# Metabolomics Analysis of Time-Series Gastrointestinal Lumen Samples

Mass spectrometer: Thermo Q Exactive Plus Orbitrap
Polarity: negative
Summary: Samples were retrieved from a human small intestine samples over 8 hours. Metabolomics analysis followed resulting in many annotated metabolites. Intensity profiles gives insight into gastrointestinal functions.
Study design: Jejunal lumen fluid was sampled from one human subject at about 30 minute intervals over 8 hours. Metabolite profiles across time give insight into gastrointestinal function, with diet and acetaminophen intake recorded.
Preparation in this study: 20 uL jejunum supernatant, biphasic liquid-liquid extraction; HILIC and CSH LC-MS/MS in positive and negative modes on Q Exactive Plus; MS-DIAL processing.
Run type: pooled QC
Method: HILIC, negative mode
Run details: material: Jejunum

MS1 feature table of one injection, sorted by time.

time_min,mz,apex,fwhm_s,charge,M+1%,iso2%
4.10,65.0129,1.8e5,3,-,-,-
4.10,155.0333,1.2e5,7,1,9,-
4.11,73.0279,4.5e5,5,1,4,-
4.11,257.0270,1.2e5,5,1,11,-
4.14,274.0590,1.9e5,11,-,-,-
4.14,255.0266,1.0e5,7,-,-,-
4.14,265.0554,9.8e4,6,-,-,-
4.15,112.9840,5.4e5,8,-,-,-
4.15,132.8664,3.4e5,2,-,-,-
4.16,65.0129,2.7e5,3,-,-,-
4.17,169.0490,1.5e5,7,-,-,-
4.17,101.9321,2.0e5,5,-,-,-
4.17,239.0854,9.9e4,10,1,14,-
4.18,303.0168,1.9e5,7,-,-,-
4.18,103.0384,1.1e5,19,-,-,-
4.18,309.0816,9.0e4,9,-,-,-
4.19,132.8661,3.6e5,1,-,-,-
4.19,92.9263,1.3e5,10,-,-,-
4.22,173.0076,3.7e5,26,-,-,-
4.22,255.1128,2.1e5,16,-,-,-
4.22,94.9234,8.7e4,10,-,-,-
4.23,84.0075,1.8e5,4,-,-,-
4.23,65.0129,2.1e5,2,-,-,-
4.24,65.0129,2.2e5,5,-,-,-
4.25,167.8351,2.4e5,13,-,-,-
4.26,101.9321,1.7e5,3,-,-,-
4.26,89.0228,4.1e5,53,-,-,-
4.27,115.9190,7.0e5,4,-,-,-
4.27,71.0122,1.2e5,2,-,-,-
4.28,132.8662,3.7e5,6,-,-,-
4.29,131.0333,1.9e5,2,-,-,-
4.30,149.0439,4.1e5,2,-,-,-
4.30,85.0278,1.0e5,5,-,-,-
4.30,191.0546,1.6e5,7,-,-,-
4.31,139.0020,9.0e4,2,-,-,-
4.31,101.9321,1.7e5,1,-,-,-
4.32,113.0227,3.9e5,1,-,-,-
4.32,71.0122,3.8e5,2,-,-,-
4.32,85.0278,1.6e5,4,-,-,-
4.32,149.0439,5.9e5,1,-,-,-
4.33,175.0404,2.1e5,7,-,-,-
4.33,84.0074,1.6e5,3,-,-,-
4.33,101.9321,1.7e5,3,-,-,-
4.34,131.0333,3.8e5,5,-,-,-
4.34,139.0020,1.1e5,6,-,-,-
4.34,113.0227,4.7e5,2,1,7,-
4.34,71.0122,3.9e5,5,-,-,-
4.34,187.0178,2.5e5,7,-,-,-
4.34,65.0129,1.9e5,2,-,-,-
4.35,307.0830,8.9e4,5,-,-,-
4.35,177.0391,9.4e4,6,-,-,-
4.36,117.0176,2.3e5,2,-,-,-
4.36,213.0157,9.0e4,10,-,-,-
4.37,138.0180,9.6e4,14,-,-,-
4.38,257.8181,9.0e4,38,-,-,-
4.38,132.8662,4.6e5,5,-,-,-
4.38,144.9218,3.8e5,6,-,-,-
4.38,167.8351,2.6e5,8,-,-,-
4.38,197.0441,1.5e5,7,1,9,-
4.38,197.0302,1.2e5,5,-,-,-
4.41,113.0229,2.5e5,2,-,-,-
4.41,142.0493,9.3e4,6,-,-,-
4.42,132.8661,4.8e5,1,-,-,-
4.42,243.0763,2.4e5,6,1,15,-
4.42,197.8065,1.9e5,19,-,-,-
4.42,199.8035,9.4e4,13,-,-,-
4.42,484.2817,1.8e5,8,1,32,33
4.42,511.3006,1.1e5,7,-,-,-
4.43,140.9845,1.4e5,11,-,-,-
4.43,181.0491,1.8e5,19,1,13,-
4.43,84.0074,1.6e5,9,-,-,-
4.44,183.9985,1.6e5,6,-,-,-
4.44,195.8094,1.4e5,19,-,-,-
4.45,224.0664,1.6e5,5,-,-,-
4.45,210.0871,1.4e5,5,1,12,-
4.46,132.8662,4.8e5,2,-,-,-
4.47,238.0763,1.7e5,6,-,-,-
4.47,347.0971,1.0e5,6,-,-,-
4.47,115.0191,1.9e5,6,-,-,-
4.47,136.8614,1.5e5,38,-,-,-
4.47,134.8930,1.1e5,9,-,-,-
4.48,132.8662,5.1e5,2,-,-,-
4.48,134.8634,3.6e5,33,-,-,-
4.49,115.9190,4.9e5,4,-,-,-
4.49,196.0479,1.5e5,4,-,-,-
4.49,381.9843,2.6e5,4,1,18,-
4.49,644.3647,2.1e5,3,1,39,-
4.49,258.0469,1.7e5,4,-,-,-
4.49,80.9152,1.7e5,1,-,-,-
4.49,287.0398,1.1e5,5,-,-,-
4.49,305.0503,1.0e5,9,1,16,-
4.49,175.0232,1.1e5,5,-,-,-
4.49,171.0508,1.0e5,5,-,-,-
4.50,213.7826,1.1e5,2,-,-,-
4.50,178.8137,3.3e5,2,-,-,-
4.50,176.8158,2.1e5,2,-,-,-
4.50,180.8114,1.6e5,3,-,-,-
4.50,75.0071,1.1e5,25,-,-,-
4.51,259.7303,1.7e5,3,-,-,-
4.51,241.7568,1.1e5,2,-,-,-
